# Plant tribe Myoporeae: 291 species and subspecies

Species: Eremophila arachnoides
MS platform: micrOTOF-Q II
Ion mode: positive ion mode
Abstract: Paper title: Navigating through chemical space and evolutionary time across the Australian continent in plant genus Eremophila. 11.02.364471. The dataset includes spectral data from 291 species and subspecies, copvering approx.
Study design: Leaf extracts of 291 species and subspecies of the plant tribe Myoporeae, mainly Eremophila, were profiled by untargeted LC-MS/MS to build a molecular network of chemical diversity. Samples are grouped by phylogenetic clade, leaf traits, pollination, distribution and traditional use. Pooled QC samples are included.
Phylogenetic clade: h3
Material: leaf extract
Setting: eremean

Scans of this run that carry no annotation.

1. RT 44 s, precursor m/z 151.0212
m/z 66.020=274, 67.020=45, 68.981=999, 69.981=165, 70.979=77, 82.013=228, 86.992=247, 96.989=140, 110.009=527, 111.011=53, 112.007=74, 128.017=220.

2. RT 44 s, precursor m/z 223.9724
m/z 82.985=78, 84.960=999, 108.965=126, 109.967=51, 110.005=74, 125.982=129, 126.971=206, 138.969=97, 139.023=76, 140.979=56, 144.988=63, 146.972=63, 154.971=172, 170.948=67, 172.979=52, 173.972=63, 182.964=135, 198.940=122, 215.960=54, 216.950=92, 218.987=55.

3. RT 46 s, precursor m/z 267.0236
m/z 84.962=95, 98.976=999, 104.106=55, 112.989=90, 116.986=87, 124.992=202, 128.986=40, 131.001=168, 143.000=115, 155.004=61, 158.996=121, 160.004=44, 161.013=216, 178.011=56, 179.026=41, 182.963=65, 183.982=61, 185.019=48, 201.970=51, 202.969=41, 221.035=174, 239.042=106.

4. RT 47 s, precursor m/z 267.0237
m/z 98.975=999, 110.975=48, 112.991=42, 116.984=105, 124.991=114, 131.004=111, 148.004=51, 155.000=66, 158.996=138, 161.011=162, 176.016=82, 177.005=45, 221.034=156, 239.043=70.

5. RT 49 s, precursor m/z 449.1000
m/z 221.034=301, 239.046=162, 267.039=999, 268.047=59, 281.056=45, 285.044=83, 403.113=689, 404.118=83.

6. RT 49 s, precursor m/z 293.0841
m/z 98.978=44, 102.017=59, 111.019=98, 120.024=87, 125.018=57, 129.030=68, 132.026=52, 134.021=41, 138.029=52, 141.033=75, 147.032=100, 148.039=58, 156.035=216, 162.037=82, 171.040=291, 184.047=65, 193.057=173, 202.060=999, 203.060=84, 221.029=104.

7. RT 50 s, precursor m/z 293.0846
m/z 98.975=41, 111.020=103, 117.018=46, 120.029=60, 129.031=48, 132.026=42, 141.031=65, 147.033=81, 153.030=43, 154.039=43, 156.037=149, 162.037=51, 163.045=50, 171.041=181, 184.050=78, 193.056=198, 202.060=999, 203.064=42, 221.033=56.

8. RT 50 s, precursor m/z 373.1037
m/z 85.028=73, 97.026=66, 127.038=80, 145.049=80, 153.031=41, 156.039=104, 162.037=48, 171.038=105, 183.040=59, 192.046=733, 194.073=253, 201.054=999, 202.060=265, 203.058=50, 210.054=40, 221.033=123, 239.044=40, 281.054=278, 282.079=382, 283.087=94, 293.051=47.

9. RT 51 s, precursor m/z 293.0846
m/z 102.014=43, 110.012=42, 111.021=73, 120.024=95, 129.029=50, 132.028=45, 141.031=111, 147.032=73, 156.036=219, 162.038=73, 163.041=65, 171.041=246, 184.052=68, 193.054=190, 202.060=999, 203.067=40, 221.031=72.

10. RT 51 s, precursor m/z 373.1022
m/z 69.035=47, 73.026=43, 85.028=129, 97.026=53, 127.038=89, 129.031=47, 129.052=50, 141.033=46, 145.054=56, 150.036=53, 156.035=97, 161.029=44, 171.047=47, 183.054=48, 192.047=607, 193.055=46, 194.069=223, 201.053=999, 202.059=321, 213.052=50, 221.037=142, 281.054=204, 282.078=455, 282.201=41, 283.087=141, 311.061=43.

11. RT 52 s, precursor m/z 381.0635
m/z 69.037=41, 148.037=52, 171.041=64, 192.041=49, 193.128=53, 194.074=100, 201.062=122, 202.059=999, 203.055=47, 208.060=42, 221.033=40, 265.073=53, 282.096=43, 289.088=50, 293.098=93, 323.065=55.

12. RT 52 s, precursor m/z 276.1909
m/z 72.081=135, 84.081=56, 85.032=44, 89.005=45, 91.056=250, 100.076=497, 110.099=44, 111.025=49, 112.113=51, 113.069=47, 130.050=83, 148.113=127, 155.118=251, 160.113=999, 161.115=134, 171.151=62, 188.106=110.

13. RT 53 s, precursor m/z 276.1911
m/z 72.080=81, 91.055=141, 100.076=617, 110.095=49, 130.050=143, 131.049=58, 148.112=282, 155.119=260, 156.121=45, 160.112=999, 161.116=95, 171.148=80, 188.107=105.

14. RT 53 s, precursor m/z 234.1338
m/z 87.045=279, 133.089=49, 148.113=999, 149.116=100.

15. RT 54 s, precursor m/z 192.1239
m/z 132.081=166, 133.087=155, 148.112=999, 149.116=100.

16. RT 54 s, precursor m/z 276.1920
m/z 72.080=114, 91.054=161, 100.076=674, 101.078=61, 110.097=49, 130.051=153, 131.047=49, 148.112=370, 155.117=226, 160.112=999, 161.117=88, 171.150=104, 188.108=105.

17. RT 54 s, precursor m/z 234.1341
m/z 87.044=256, 148.112=999, 149.115=91.

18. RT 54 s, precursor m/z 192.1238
m/z 132.081=141, 133.089=135, 148.112=999, 149.115=73, 176.105=43.

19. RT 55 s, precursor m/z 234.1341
m/z 87.044=316, 133.088=46, 148.112=999, 149.115=97.

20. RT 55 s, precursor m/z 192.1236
m/z 132.082=109, 133.088=149, 148.112=999, 149.116=65, 174.128=48.

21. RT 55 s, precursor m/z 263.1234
m/z 72.044=104, 148.112=999, 149.115=115, 174.128=229, 201.138=59, 217.134=105, 219.150=330, 220.153=55, 245.127=98, 246.112=307.

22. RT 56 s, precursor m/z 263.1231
m/z 72.045=111, 148.112=999, 149.115=106, 174.128=303, 201.138=58, 217.133=102, 219.150=400, 220.150=53, 245.126=94, 246.113=375, 247.115=81.

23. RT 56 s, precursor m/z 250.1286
m/z 73.028=52, 87.043=223, 132.078=79, 133.089=106, 146.098=194, 148.111=999, 149.116=117, 160.116=45, 164.106=588, 165.111=49, 174.126=116, 188.106=521, 189.107=63, 189.139=49, 190.085=65, 190.117=45, 204.135=102, 206.117=591, 207.119=81, 232.140=138.

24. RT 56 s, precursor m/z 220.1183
m/z 72.044=82, 79.053=74, 107.050=46, 128.078=42, 130.061=50, 132.043=95, 132.083=65, 133.087=178, 148.113=999, 149.115=163, 157.076=44, 158.059=80, 174.126=93, 175.135=48, 185.161=50, 204.100=142, 205.109=129.

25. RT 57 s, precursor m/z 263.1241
m/z 72.044=111, 148.112=999, 149.116=108, 174.127=265, 201.138=45, 217.133=92, 218.122=40, 219.151=293, 220.148=44, 245.128=81, 246.113=298, 247.113=58.

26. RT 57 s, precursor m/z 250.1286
m/z 73.029=74, 87.043=260, 132.079=82, 133.094=44, 146.096=231, 148.112=868, 149.110=77, 161.118=48, 164.107=710, 165.118=49, 174.133=78, 188.106=506, 190.120=48, 206.116=999, 207.123=136, 232.132=202, 233.136=59, 235.126=44, 248.135=41.

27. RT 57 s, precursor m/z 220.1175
m/z 72.082=76, 73.028=41, 87.051=54, 91.062=46, 98.024=41, 98.977=46, 114.009=58, 130.064=75, 132.081=116, 133.089=137, 145.092=43, 146.093=47, 148.112=999, 149.115=157, 161.120=44, 172.965=41, 174.130=115, 175.136=72, 204.104=91, 205.109=114, 218.119=49, 218.160=41.

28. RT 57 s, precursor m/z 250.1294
m/z 87.044=172, 91.053=44, 132.078=91, 133.087=77, 146.099=110, 148.111=999, 149.114=115, 160.107=82, 163.038=41, 164.107=431, 165.112=89, 174.132=49, 188.107=485, 189.117=59, 190.081=54, 190.148=44, 203.160=43, 206.116=966, 207.129=90, 232.133=123.

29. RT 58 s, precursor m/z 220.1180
m/z 72.043=110, 91.048=43, 98.974=132, 112.089=43, 123.120=44, 130.079=54, 132.088=123, 133.091=87, 134.103=44, 146.093=52, 148.113=999, 149.120=115, 158.060=44, 162.129=42, 174.128=153, 175.132=93, 204.102=186, 205.107=74, 218.127=62.

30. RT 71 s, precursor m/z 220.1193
m/z 148.113=999, 149.112=177, 174.128=362, 175.131=230, 176.136=155, 205.108=232.

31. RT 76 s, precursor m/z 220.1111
m/z 72.042=141, 132.079=184, 133.090=113, 148.114=999, 149.123=95, 174.124=154, 175.135=186, 178.977=94, 204.101=196, 205.106=125.

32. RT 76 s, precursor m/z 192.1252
m/z 77.039=50, 132.081=181, 133.090=267, 133.838=60, 148.113=999, 149.113=62, 161.118=74, 177.124=76.

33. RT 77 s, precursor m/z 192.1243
m/z 132.079=123, 133.090=155, 146.089=54, 148.112=999, 149.114=113, 174.123=43.

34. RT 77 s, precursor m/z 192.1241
m/z 132.081=134, 133.088=146, 148.111=999, 149.119=105, 174.124=59.

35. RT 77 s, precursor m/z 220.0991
m/z 72.043=108, 90.054=144, 91.056=74, 132.080=76, 133.084=78, 143.043=67, 148.112=999, 149.112=149, 174.123=117, 175.128=99, 175.163=71, 204.105=77, 205.119=92.

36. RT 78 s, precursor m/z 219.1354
m/z 72.045=80, 128.066=67, 132.083=72, 133.089=103, 148.113=999, 149.117=86, 174.128=111, 175.136=57, 204.098=81, 205.107=76.

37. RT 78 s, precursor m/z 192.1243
m/z 132.084=95, 133.090=116, 148.112=999, 149.115=108, 174.131=48, 176.107=58, 177.114=54.

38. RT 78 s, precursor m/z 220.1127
m/z 72.044=83, 85.063=77, 90.057=171, 90.083=77, 91.052=81, 95.046=78, 98.020=70, 121.063=90, 124.079=110, 131.045=71, 133.095=81, 148.113=999, 149.114=179, 174.128=225, 175.141=168, 204.101=116, 205.105=86.

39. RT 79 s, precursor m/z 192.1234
m/z 132.082=184, 133.089=195, 148.112=999, 149.116=84, 161.119=46, 174.132=42, 176.102=63.

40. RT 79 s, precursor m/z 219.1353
m/z 72.045=72, 90.055=76, 98.025=55, 132.083=57, 133.089=55, 134.104=59, 148.112=999, 149.112=115, 149.141=70, 174.130=167, 175.138=143, 202.089=52.
